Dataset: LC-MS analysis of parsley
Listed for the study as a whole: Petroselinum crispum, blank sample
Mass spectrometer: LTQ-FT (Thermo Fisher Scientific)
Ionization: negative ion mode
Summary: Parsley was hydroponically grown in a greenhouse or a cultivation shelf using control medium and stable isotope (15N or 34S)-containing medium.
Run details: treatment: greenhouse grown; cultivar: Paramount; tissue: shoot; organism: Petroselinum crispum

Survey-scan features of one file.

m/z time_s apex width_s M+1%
1111.3779 2556 3.6e4 38 -
695.2066 2556 2.9e4 18 -
331.1767 2556 2.7e4 25 -
645.1977 2556 2.1e4 22 -
758.2602 2558 2.5e4 27 -
325.0041 2558 1.2e4 17 -
650.7214 2558 1.1e4 15 -
815.2604 2561 9.4e4 21 -
526.2373 2561 5.7e4 18 -
835.3621 2561 5.5e4 18 47
863.4271 2561 4.8e4 28 -
713.3055 2561 4.8e4 15 -
419.1924 2561 4.6e4 29 -
325.1260 2561 4.2e4 21 -
303.0906 2561 3.8e4 24 -
1021.3192 2561 3.5e4 30 -
650.9861 2561 2.7e4 17 -
675.1521 2561 2.7e4 18 -
651.3992 2561 2.6e4 17 -
334.8807 2561 2.5e4 18 -
650.8410 2561 1.7e4 16 -
325.1614 2561 1.1e4 24 -
1069.3723 2563 1.5e5 18 -
1051.2794 2563 6.7e4 15 -
959.3456 2563 4.9e4 21 -
130.2415 2563 4.4e4 17 -
629.1923 2563 4.3e4 17 -
1071.3760 2563 3.1e4 21 -
1105.0559 2563 2.8e4 27 -
409.2964 2563 2.5e4 18 -
650.9477 2563 2.4e4 17 -
502.3116 2563 1.8e4 32 -
921.3251 2566 4.2e4 10 -
399.1279 2566 3.9e4 23 -
325.0583 2566 3.9e4 21 -
1113.3936 2566 3.1e4 17 -
325.0446 2566 2.5e4 21 -
423.0695 2566 2.3e4 21 -
325.1717 2566 1.9e4 17 -
161.0454 2566 1.7e4 30 -
650.8018 2566 1.1e4 21 -
515.1413 2568 1.2e5 13 -
805.3145 2568 7.1e4 18 -
757.2563 2568 6.9e4 35 -
427.1970 2568 4.7e4 21 -
721.2935 2568 4.2e4 21 -
471.1866 2568 3.7e4 19 -
704.1041 2568 3.7e4 21 -
325.1510 2568 2.3e4 21 -
649.2414 2568 2.2e4 10 -
857.2723 2571 1.5e5 15 41
531.1716 2571 8.4e4 19 -
833.3050 2571 6.6e4 10 -
949.2923 2571 6.1e4 18 -
861.2043 2571 5.7e4 11 -
565.1552 2571 4.0e4 13 -
735.2235 2571 3.9e4 11 -
673.1691 2571 3.4e4 21 -
657.2773 2571 2.7e4 11 -
969.3079 2571 2.5e4 18 -
479.2146 2571 2.1e4 42 -
457.2112 2573 1.3e5 19 -
883.2865 2573 1.1e5 16 48
919.3031 2573 1.0e5 30 49
861.4155 2573 7.9e4 14 -
719.2748 2573 7.1e4 14 -
862.4078 2573 3.2e4 17 -
500.1786 2573 3.0e4 11 -
872.2477 2573 2.8e4 11 -
717.2546 2573 2.6e4 16 -
535.1080 2573 1.7e4 18 -
697.2324 2576 1.4e5 14 35
663.1928 2576 1.1e5 17 32
767.2718 2576 6.5e4 14 -
897.2239 2576 6.3e4 11 -
557.1877 2576 5.0e4 17 -
619.2237 2576 4.9e4 14 -
639.1575 2576 4.6e4 16 -
473.2028 2576 2.8e4 17 -
671.2593 2576 2.0e4 15 -
623.1983 2576 1.9e4 18 -
441.1757 2579 5.4e4 15 -
667.2249 2579 5.2e4 15 -
547.1698 2579 4.9e4 20 -
393.1775 2579 4.2e4 12 -
1005.3023 2582 4.0e4 12 -
545.2206 2582 3.9e4 18 -
589.2520 2582 2.4e4 22 -
592.1552 2582 2.3e4 24 -
695.2184 2585 1.5e5 15 34
341.1241 2585 1.3e5 19 13
783.2339 2585 1.2e5 12 33
749.1911 2585 7.7e4 16 -
833.3447 2585 6.7e4 16 48
387.1299 2585 5.5e4 19 -
753.2223 2585 4.4e4 24 -
345.1557 2585 4.4e4 19 -
191.0563 2585 3.8e4 33 -
837.3789 2585 3.5e4 19 -
465.1052 2585 1.7e4 16 -
389.1823 2585 1.6e4 15 -
613.2127 2588 7.8e4 16 -
593.2831 2588 7.3e4 27 26
649.2332 2588 4.8e4 19 -
579.2623 2588 1.2e4 26 -
688.2222 2591 8.0e4 30 -
663.2851 2591 6.3e4 17 32
809.2849 2591 4.4e4 20 36
803.3352 2591 3.8e4 17 -
792.3350 2591 3.6e4 17 -
1007.3552 2591 3.4e4 19 -
947.4290 2591 2.3e4 54 -
866.2590 2591 2.1e4 26 -
1010.4522 2595 1.4e5 15 -
973.4479 2595 1.2e5 15 -
454.1658 2595 7.2e4 19 -
771.1979 2595 6.6e4 24 42
629.2439 2595 4.8e4 15 -
617.2059 2595 3.8e4 15 -
1137.2785 2595 3.4e4 20 -
451.1835 2595 3.2e4 33 -
405.1767 2595 3.0e4 24 -
333.1919 2595 2.1e4 15 -
329.1611 2595 1.7e4 20 -
1105.0413 2595 1.6e4 39 -
717.2736 2595 1.6e4 21 -
843.2526 2595 1.3e4 14 -
453.2366 2595 1.3e4 23 -
543.1722 2599 1.4e5 20 -
969.4171 2599 9.0e4 26 54
435.1298 2599 4.8e4 23 -
881.4074 2599 4.6e4 17 -
524.2005 2599 2.5e4 23 -
789.3081 2599 2.1e4 42 -
683.3137 2599 1.3e4 15 -
645.2025 2603 4.0e4 19 -
375.2031 2603 3.7e4 16 -
752.1853 2603 2.7e4 16 -
697.3647 2608 1.3e5 19 33
847.3221 2608 1.1e5 14 49
591.2680 2608 8.9e4 35 31
734.2285 2608 7.4e4 33 -
377.1823 2608 5.2e4 22 -
637.1398 2608 4.6e4 23 -
689.2283 2608 3.0e4 27 -
535.1812 2608 2.7e4 16 -
250.0721 2608 2.6e4 22 -
528.1662 2608 2.5e4 14 -
1001.2734 2608 2.2e4 26 -
563.1971 2608 2.2e4 16 -
727.1879 2608 2.2e4 30 -
775.3031 2608 2.0e4 18 -
627.2254 2608 1.4e4 49 -
489.1982 2608 1.1e4 27 -
545.1872 2612 1.5e5 18 32
1179.3553 2612 1.1e5 13 -
1027.4031 2612 8.6e4 18 57
347.1713 2612 6.5e4 14 -
529.1562 2612 3.5e4 19 -
855.3883 2612 3.3e4 16 -
307.0821 2612 2.8e4 27 -
497.2244 2612 2.3e4 17 -
713.1561 2612 1.8e4 22 -
635.2678 2612 1.7e4 22 -
293.0878 2612 1.1e4 22 -
783.3710 2612 9.8e3 39 -
905.3072 2615 1.4e5 13 43
383.1349 2615 1.4e5 18 19
1093.4371 2615 1.3e5 18 55
463.1840 2615 1.2e5 17 31
341.1244 2615 1.1e5 22 14
975.2963 2615 1.0e5 22 -
889.3742 2615 9.3e4 18 45
983.3678 2615 5.8e4 17 -
395.1933 2615 4.0e4 17 -
783.2334 2615 3.6e4 18 -
1112.3813 2615 3.4e4 13 -
875.2908 2615 3.2e4 14 -
845.2920 2615 2.7e4 13 -
551.2714 2615 2.5e4 18 -
475.2183 2615 2.3e4 35 -
597.3175 2615 2.0e4 17 -
391.1610 2615 1.7e4 176 -
553.2494 2615 1.6e4 13 -
227.0776 2615 1.1e4 30 -
349.1868 2618 5.3e4 17 -
433.2079 2618 5.0e4 22 -
978.2498 2618 4.7e4 17 -
526.2242 2618 3.8e4 33 -
335.1719 2618 3.3e4 22 -
535.3118 2618 3.1e4 76 -
393.1777 2618 3.0e4 27 -
387.0949 2618 2.7e4 16 -
267.0726 2618 1.7e4 13 -
311.1128 2618 1.6e4 13 -
989.3237 2621 9.2e4 16 -
1059.3112 2621 8.4e4 16 -
443.1918 2621 4.9e4 19 -
973.3808 2621 4.8e4 13 -
837.2414 2621 4.0e4 13 -
429.2149 2621 3.2e4 22 -
584.1614 2621 3.0e4 19 -
681.1359 2621 2.3e4 34 -
463.1232 2621 1.3e4 20 -
839.3326 2626 1.3e5 16 -
619.1867 2626 1.3e5 20 -
521.2011 2626 1.3e5 16 31
355.0857 2626 1.2e5 24 17
693.2334 2626 1.1e5 16 -
991.3382 2626 7.0e4 20 -
651.2669 2626 6.4e4 19 35
1061.3189 2626 3.5e4 24 54
581.1876 2626 3.5e4 16 -
601.1781 2626 2.5e4 16 -
401.1455 2626 2.1e4 38 -
763.2671 2626 2.1e4 33 -
575.1992 2626 2.0e4 16 -
649.1422 2626 1.7e4 29 -
179.0563 2626 1.6e4 71 -
411.1311 2626 1.5e4 26 -
727.1745 2626 1.5e4 16 -
639.1553 2630 1.2e5 20 29
825.2281 2630 8.3e4 26 52
931.3450 2630 8.2e4 20 41
901.3014 2630 7.0e4 16 -
935.4186 2630 5.6e4 12 -
413.1456 2630 4.8e4 24 -
583.3335 2630 4.4e4 94 -
431.1547 2630 2.8e4 24 -
1007.4752 2630 2.6e4 16 -
771.3954 2630 2.1e4 16 -
475.1282 2630 2.0e4 16 -
595.2241 2634 8.3e4 46 25
887.3172 2634 5.7e4 20 -
581.3171 2634 5.0e4 59 -
551.2370 2634 2.9e4 42 -
433.1732 2634 2.1e4 29 -
457.1364 2634 1.8e4 24 -
791.2697 2634 1.7e4 16 -
495.2096 2634 1.3e4 60 -
594.2812 2634 1.2e4 42 -
283.0509 2634 1.1e4 16 -
373.1870 2637 7.2e4 20 -
1017.4387 2637 3.7e4 25 -
419.1934 2637 3.0e4 20 -
425.1427 2637 2.5e4 29 -
385.1508 2637 2.2e4 20 -
664.2920 2637 1.3e4 34 -
695.3490 2642 1.4e5 29 37
647.2227 2642 6.8e4 17 -
593.2068 2642 6.1e4 18 -
572.2341 2642 3.3e4 17 -
683.3066 2642 1.7e4 25 -
883.2467 2642 1.5e4 16 -
769.3957 2642 1.1e4 20 -
923.3020 2646 1.0e5 21 48
320.1505 2646 8.5e4 26 -
727.3035 2646 8.1e4 18 -
665.3014 2646 7.6e4 45 33
463.2196 2646 5.7e4 42 22
547.1307 2646 5.6e4 29 -
521.2590 2646 3.6e4 24 -
631.2602 2646 3.3e4 26 -
725.2635 2646 3.2e4 18 36
711.3449 2646 3.1e4 91 36
731.4107 2646 1.8e4 29 -
639.2821 2646 1.5e4 36 -
799.3658 2646 1.4e4 25 -
817.4070 2646 1.4e4 18 -
589.2581 2646 1.3e4 25 -
775.3026 2646 1.1e4 51 -
569.2247 2650 9.0e4 17 -
519.1734 2650 6.8e4 17 -
523.2157 2650 6.1e4 17 -
431.0993 2650 3.1e4 29 -
369.1192 2650 3.1e4 21 -
429.2135 2650 2.6e4 39 -
625.3052 2650 2.5e4 50 -
413.1086 2650 2.4e4 26 -
889.3366 2650 2.0e4 33 -
549.1253 2650 1.7e4 39 -
613.2160 2655 1.4e5 17 -
917.4009 2655 1.1e5 22 -
575.1977 2655 4.0e4 17 -
564.2295 2655 3.6e4 12 -
537.2173 2655 3.2e4 30 -
755.1992 2655 2.4e4 29 -
221.0669 2655 2.2e4 38 -
251.0778 2655 1.7e4 17 -
1020.4629 2655 1.6e4 34 -
293.0881 2655 1.4e4 17 -
989.3381 2655 1.2e4 25 -
371.1713 2659 1.1e5 30 18
415.1610 2659 6.9e4 25 -
1021.4731 2659 2.7e4 16 -
487.1808 2659 2.7e4 16 -
773.2830 2659 1.9e4 20 -
944.4228 2659 1.4e4 21 -
505.1374 2659 1.3e4 22 -
507.2793 2659 1.2e4 25 -
711.2115 2663 1.2e5 20 36
771.2700 2663 1.1e5 16 -
535.1822 2663 6.6e4 21 -
361.1506 2663 5.9e4 25 -
269.1033 2663 5.9e4 20 -
355.1033 2663 5.2e4 25 -
875.2993 2663 3.9e4 16 -
729.3886 2663 3.7e4 25 -
357.1196 2663 2.2e4 20 -
597.1420 2663 1.7e4 16 -
481.2211 2663 1.0e4 43 -
795.3346 2663 9.7e3 38 -
715.3742 2668 7.2e4 16 -
657.2011 2668 3.7e4 18 -
717.2616 2668 3.3e4 25 -
946.4180 2668 3.2e4 86 -
385.1502 2668 2.3e4 21 -
759.2359 2668 2.0e4 26 -
649.1371 2668 1.8e4 21 -
299.0788 2671 1.0e5 26 -
343.0685 2671 8.6e4 26 -
433.1138 2671 7.4e4 18 -
295.0826 2671 4.3e4 26 -
373.1507 2671 3.2e4 21 -
255.0889 2671 2.8e4 22 -
762.2707 2671 2.8e4 40 -
815.3947 2671 2.3e4 21 -
584.3415 2671 1.3e4 34 -
601.1769 2671 1.2e4 21 -
625.1407 2676 1.2e5 22 -
729.2260 2676 9.1e4 17 -
741.2576 2676 6.7e4 18 -
467.1195 2676 5.7e4 29 -
417.2137 2676 5.4e4 17 -
485.1663 2676 3.9e4 23 -
857.1973 2676 3.8e4 38 45
454.1665 2676 3.6e4 18 -
537.3283 2676 2.7e4 27 -
537.1251 2676 2.3e4 23 -
634.2407 2676 2.3e4 21 -
443.1938 2676 1.0e4 27 -
375.1663 2680 1.5e5 22 19
665.1356 2680 9.0e4 25 31
755.1839 2680 7.1e4 19 -
733.2732 2680 6.8e4 19 -
621.1458 2680 4.7e4 22 -
673.2359 2680 4.3e4 25 -
1069.2990 2680 4.0e4 27 52
635.1250 2680 3.9e4 19 -
713.3660 2680 2.4e4 27 -
517.1574 2680 2.1e4 25 -
947.4221 2680 1.7e4 58 -
849.2663 2680 1.7e4 22 -
319.1407 2680 1.4e4 19 -
592.2684 2680 1.3e4 43 -
725.2003 2685 1.2e5 25 -
709.2711 2685 9.3e4 30 44
1017.4425 2685 7.7e4 22 -
591.1965 2685 4.8e4 20 31
781.2172 2685 3.8e4 17 -
395.1929 2685 3.4e4 17 -
771.1958 2690 1.0e5 16 34
945.4176 2690 7.8e4 55 -
787.3584 2690 5.4e4 24 39
471.1512 2690 4.2e4 16 -
1063.2504 2690 3.8e4 20 -
765.2963 2690 3.3e4 20 -
447.0928 2690 3.0e4 20 -
747.3439 2690 2.5e4 20 -
427.1612 2690 2.4e4 25 -
509.2955 2690 2.2e4 37 -
843.4193 2690 1.8e4 48 -
417.1769 2693 1.3e5 29 19
1019.4552 2693 1.0e5 30 49
651.2688 2693 6.9e4 20 35
463.0882 2693 5.6e4 25 -
859.4183 2693 5.6e4 41 -
783.3659 2693 5.0e4 25 -
651.1542 2693 3.6e4 25 -
609.2179 2693 3.3e4 15 -
331.1766 2693 2.4e4 24 -
479.1199 2693 1.5e4 45 -
227.0772 2693 1.0e4 20 -
835.3606 2696 8.3e4 24 -
587.1960 2696 7.6e4 19 25
419.1929 2696 6.4e4 24 -
877.2948 2696 4.4e4 15 48
1094.3649 2696 3.6e4 15 -
855.3869 2696 3.1e4 24 44
429.1759 2696 3.0e4 15 -
415.1248 2696 2.8e4 19 -
771.3973 2696 2.6e4 51 -
723.1423 2696 2.0e4 23 -
429.1417 2696 1.9e4 15 -
459.1153 2696 1.6e4 25 -
849.3664 2696 1.5e4 16 -
736.1914 2700 7.3e4 19 -
623.1411 2700 6.4e4 21 26
631.2289 2700 6.1e4 19 -
1203.3706 2700 4.8e4 16 -
